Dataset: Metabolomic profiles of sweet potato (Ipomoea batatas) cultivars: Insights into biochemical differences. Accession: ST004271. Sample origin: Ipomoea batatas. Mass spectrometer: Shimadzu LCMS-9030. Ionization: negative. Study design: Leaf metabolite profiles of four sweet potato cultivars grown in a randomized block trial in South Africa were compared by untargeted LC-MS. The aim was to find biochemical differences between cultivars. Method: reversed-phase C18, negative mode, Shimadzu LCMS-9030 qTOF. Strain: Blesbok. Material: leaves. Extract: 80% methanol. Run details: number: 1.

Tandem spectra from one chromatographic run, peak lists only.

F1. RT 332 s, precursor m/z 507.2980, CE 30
145.0299; 100
415.2495; 81
433.2567; 95

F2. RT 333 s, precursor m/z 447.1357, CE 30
133.0293; 6
134.0377; 6
135.0457; 13
152.9951; 6
161.0242; 100
179.0345; 9
285.2088; 17
447.1366; 29

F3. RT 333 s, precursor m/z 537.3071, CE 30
145.0279; 61
375.0686; 100
451.2245; 24
505.2757; 42

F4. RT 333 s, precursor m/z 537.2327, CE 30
145.0293; 64
201.0169; 25
375.0702; 100
451.2334; 38
505.2834; 24

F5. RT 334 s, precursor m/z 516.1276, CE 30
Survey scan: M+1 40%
179.0344; 27
180.0369; 33
191.0565; 100

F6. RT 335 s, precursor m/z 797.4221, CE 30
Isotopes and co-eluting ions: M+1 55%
753.3909; 37
797.4202; 100

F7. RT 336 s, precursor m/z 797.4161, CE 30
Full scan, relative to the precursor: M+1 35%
753.3945; 44
797.4163; 100

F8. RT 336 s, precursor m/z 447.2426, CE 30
149.0033; 41
161.0242; 100
279.2309; 45
322.7651; 16

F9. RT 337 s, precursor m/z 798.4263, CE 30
560.3601; 11
754.3997; 61
798.4230; 100

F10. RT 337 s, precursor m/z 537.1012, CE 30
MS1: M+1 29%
375.0706; 100

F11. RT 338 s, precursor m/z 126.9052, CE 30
126.9049; 100

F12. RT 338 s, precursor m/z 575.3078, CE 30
293.2123; 100

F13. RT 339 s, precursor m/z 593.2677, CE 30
225.0065; 20
593.2640; 100

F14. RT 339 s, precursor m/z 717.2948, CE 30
351.0682; 28
381.2067; 60
555.2628; 100

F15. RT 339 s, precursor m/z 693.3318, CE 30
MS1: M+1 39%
249.1865; 88
397.1367; 100
415.1575; 37

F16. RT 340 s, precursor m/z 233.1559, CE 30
233.1545; 100

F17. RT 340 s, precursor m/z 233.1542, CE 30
233.1535; 100

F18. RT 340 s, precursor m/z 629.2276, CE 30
313.1164; 41
468.1779; 100
629.2262; 71

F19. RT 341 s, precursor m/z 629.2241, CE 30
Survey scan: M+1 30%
311.1053; 58
468.1797; 92
585.2701; 100
629.2227; 95

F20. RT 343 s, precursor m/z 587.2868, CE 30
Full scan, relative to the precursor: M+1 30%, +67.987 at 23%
161.0228; 65
587.2841; 100

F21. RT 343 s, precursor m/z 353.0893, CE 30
191.0548; 100

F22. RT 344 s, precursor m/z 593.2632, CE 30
593.2643; 100

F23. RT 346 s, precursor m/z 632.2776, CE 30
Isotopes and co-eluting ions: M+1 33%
161.0245; 34
588.2905; 100

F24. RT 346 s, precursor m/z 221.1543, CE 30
221.1536; 100

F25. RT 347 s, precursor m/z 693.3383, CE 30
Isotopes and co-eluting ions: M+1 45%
235.0814; 31
249.1870; 52
397.1353; 100

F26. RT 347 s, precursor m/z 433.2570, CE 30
119.0509; 23
145.0287; 100
163.0389; 31
287.2282; 20

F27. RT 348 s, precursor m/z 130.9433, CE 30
100.9337; 100

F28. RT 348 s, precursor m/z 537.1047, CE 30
375.0730; 100

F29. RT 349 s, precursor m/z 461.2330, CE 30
293.2120; 100

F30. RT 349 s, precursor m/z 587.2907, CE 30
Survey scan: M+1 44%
161.0228; 90
587.2878; 100

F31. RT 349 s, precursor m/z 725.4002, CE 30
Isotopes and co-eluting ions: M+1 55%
725.3981; 100

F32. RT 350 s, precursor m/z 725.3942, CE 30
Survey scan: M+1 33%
203.5858; 9
725.3992; 100

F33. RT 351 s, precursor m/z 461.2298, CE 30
275.2039; 41
293.2122; 100

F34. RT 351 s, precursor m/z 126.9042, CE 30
126.9048; 100

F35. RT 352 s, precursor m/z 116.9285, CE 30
100.9258; 100

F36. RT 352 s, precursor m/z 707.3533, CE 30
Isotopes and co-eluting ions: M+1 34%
263.2033; 36
397.1347; 100

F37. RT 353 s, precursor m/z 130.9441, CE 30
100.9317; 100

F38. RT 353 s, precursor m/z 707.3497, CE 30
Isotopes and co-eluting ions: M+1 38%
129.0247; 10
263.2021; 39
397.1342; 100
415.1464; 77

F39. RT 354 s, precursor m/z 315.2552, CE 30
141.1286; 100

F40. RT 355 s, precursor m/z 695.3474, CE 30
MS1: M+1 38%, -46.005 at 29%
251.2002; 30
397.1349; 100

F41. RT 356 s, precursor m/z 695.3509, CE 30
251.2009; 33
397.1368; 100

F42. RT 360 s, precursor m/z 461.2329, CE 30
193.0468; 23
293.2124; 100

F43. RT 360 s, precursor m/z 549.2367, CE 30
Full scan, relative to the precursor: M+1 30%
225.0076; 28
549.2382; 100

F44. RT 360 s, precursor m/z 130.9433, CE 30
100.9338; 100

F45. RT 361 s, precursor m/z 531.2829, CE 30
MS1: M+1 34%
179.0546; 15
249.1853; 100

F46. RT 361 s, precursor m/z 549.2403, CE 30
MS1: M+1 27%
549.2385; 100

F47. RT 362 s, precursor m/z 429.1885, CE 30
293.2129; 100

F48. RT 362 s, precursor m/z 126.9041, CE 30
126.9065; 100

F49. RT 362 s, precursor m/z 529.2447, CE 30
229.3886; 8
461.2537; 100

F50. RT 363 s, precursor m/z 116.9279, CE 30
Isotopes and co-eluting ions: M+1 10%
100.4547; 62
100.9274; 100

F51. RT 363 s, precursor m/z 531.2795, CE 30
249.1864; 100
461.2548; 28

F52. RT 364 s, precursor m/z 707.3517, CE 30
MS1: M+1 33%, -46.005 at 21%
263.2006; 21
397.1366; 100
415.1473; 36

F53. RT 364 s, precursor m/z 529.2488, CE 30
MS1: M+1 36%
175.0412; 23
461.2543; 100

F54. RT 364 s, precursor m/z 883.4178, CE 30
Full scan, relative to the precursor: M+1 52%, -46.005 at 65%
162.7719; 13
559.1877; 100
577.2009; 49

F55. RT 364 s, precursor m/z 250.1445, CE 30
234.1096; 42
250.1446; 100

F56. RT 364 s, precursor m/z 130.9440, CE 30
100.9342; 100

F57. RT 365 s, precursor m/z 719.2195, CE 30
143.0359; 8
234.1131; 4
235.0835; 7
275.2024; 54
305.0926; 5
397.1360; 100
415.1469; 46
614.2052; 43
615.2124; 8

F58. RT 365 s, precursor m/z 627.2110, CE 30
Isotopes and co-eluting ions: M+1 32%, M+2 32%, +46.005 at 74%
551.1995; 79
595.1837; 32
627.2095; 100

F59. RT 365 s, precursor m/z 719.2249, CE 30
221.0659; 6
235.0833; 11
245.9895; 5
275.2023; 48
397.1353; 100
415.1467; 40
511.1663; 15
614.2037; 88
615.2139; 11

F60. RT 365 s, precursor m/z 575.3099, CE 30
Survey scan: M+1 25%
293.2116; 100

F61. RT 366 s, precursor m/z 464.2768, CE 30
135.0420; 39
161.0238; 26
162.0264; 22
175.0417; 19
179.0358; 28
432.2491; 46
458.0999; 9
464.2741; 100

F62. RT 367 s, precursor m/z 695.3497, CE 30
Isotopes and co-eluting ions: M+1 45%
251.1989; 41
397.1325; 100
415.1455; 43
627.2126; 62

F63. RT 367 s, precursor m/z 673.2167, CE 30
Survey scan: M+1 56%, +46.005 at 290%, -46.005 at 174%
551.1948; 35
627.2091; 100

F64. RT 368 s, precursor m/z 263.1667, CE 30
205.1602; 100

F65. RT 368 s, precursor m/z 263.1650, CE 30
205.1615; 100

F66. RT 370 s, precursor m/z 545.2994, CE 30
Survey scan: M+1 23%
263.2013; 100

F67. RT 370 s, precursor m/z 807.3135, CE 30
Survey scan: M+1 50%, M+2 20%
100.9328; 65
130.9441; 100

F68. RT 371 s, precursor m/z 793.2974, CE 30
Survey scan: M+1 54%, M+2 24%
116.9280; 100

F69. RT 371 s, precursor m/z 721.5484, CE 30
101.0239; 5
119.0350; 5
125.0239; 4
143.0346; 4
161.0455; 5
179.0563; 6
235.0824; 14
277.2173; 60
397.1357; 100
397.2625; 4
415.1460; 44

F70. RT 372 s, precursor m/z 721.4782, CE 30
101.0239; 5
119.0346; 4
125.0240; 5
161.0451; 5
179.0560; 6
235.0824; 13
277.2176; 58
397.1356; 100
415.1464; 42

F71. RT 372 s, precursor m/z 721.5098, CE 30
101.0239; 5
119.0346; 5
125.0240; 4
161.0451; 5
179.0560; 6
235.0822; 12
277.2174; 55
397.1358; 100
415.1464; 42

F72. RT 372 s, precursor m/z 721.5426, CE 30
101.0239; 5
119.0344; 4
125.0239; 5
161.0452; 5
179.0556; 6
235.0823; 13
277.2174; 60
397.1358; 100
415.1461; 41

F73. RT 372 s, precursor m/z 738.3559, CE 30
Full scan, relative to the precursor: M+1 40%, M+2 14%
249.6837; 100

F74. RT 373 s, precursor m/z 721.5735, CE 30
101.0240; 5
119.0346; 5
125.0239; 5
143.0345; 4
161.0453; 5
179.0559; 6
235.0823; 12
277.2173; 58
397.1358; 100
415.1464; 41
